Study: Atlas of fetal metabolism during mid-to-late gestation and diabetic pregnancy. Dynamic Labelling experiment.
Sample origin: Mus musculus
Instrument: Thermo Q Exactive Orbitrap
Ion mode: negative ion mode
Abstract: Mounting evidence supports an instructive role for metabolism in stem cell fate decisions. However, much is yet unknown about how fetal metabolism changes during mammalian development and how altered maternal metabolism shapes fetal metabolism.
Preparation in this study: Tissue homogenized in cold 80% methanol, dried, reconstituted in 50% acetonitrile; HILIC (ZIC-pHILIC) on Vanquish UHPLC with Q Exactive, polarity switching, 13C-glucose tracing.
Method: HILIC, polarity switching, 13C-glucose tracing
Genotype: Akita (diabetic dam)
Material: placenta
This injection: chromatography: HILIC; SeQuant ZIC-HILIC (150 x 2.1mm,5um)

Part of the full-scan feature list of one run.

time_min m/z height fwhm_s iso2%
2.17 171.959 4.8e4 126 -
2.17 184.966 4.5e4 155 -
2.17 416.840 4.3e4 96 -
2.17 290.028 3.3e4 116 -
2.17 506.829 3.2e4 30 -
2.17 194.904 3.0e4 26 -
2.17 589.908 2.8e4 30 -
2.17 612.793 2.4e4 20 -
2.17 347.884 2.1e4 23 -
2.17 629.901 1.8e4 26 -
2.17 223.075 1.6e4 30 -
2.17 215.054 1.4e4 63 -
2.17 161.044 1.1e4 67 -
2.23 139.075 1.1e5 16 -
2.23 206.948 1.1e5 120 -
2.23 210.006 8.5e4 23 -
2.23 312.913 7.0e4 96 -
2.23 253.129 6.2e4 23 -
2.23 350.868 5.2e4 100 -
2.23 166.045 3.1e4 76 -
2.23 74.989 2.7e4 23 -
2.23 523.937 2.7e4 30 -
2.23 456.832 2.2e4 40 -
2.23 173.956 1.6e4 30 -
2.23 147.064 1.4e4 60 -
2.23 197.092 1.4e4 76 -
2.23 291.199 1.3e4 67 -
2.23 210.079 1.2e4 30 -
2.23 119.033 1.2e4 57 -
2.23 146.986 1.2e4 67 -
2.23 433.947 1.1e4 60 -
2.23 141.922 1.0e4 64 -
2.23 96.968 9.4e3 47 -
2.23 156.950 9.0e3 64 -
2.29 109.028 1.6e4 17 -
2.29 188.070 1.4e4 23 -
2.29 99.924 1.4e4 67 -
2.29 348.881 1.4e4 73 -
2.29 169.052 9.5e3 23 -
2.34 194.011 1.7e5 26 -
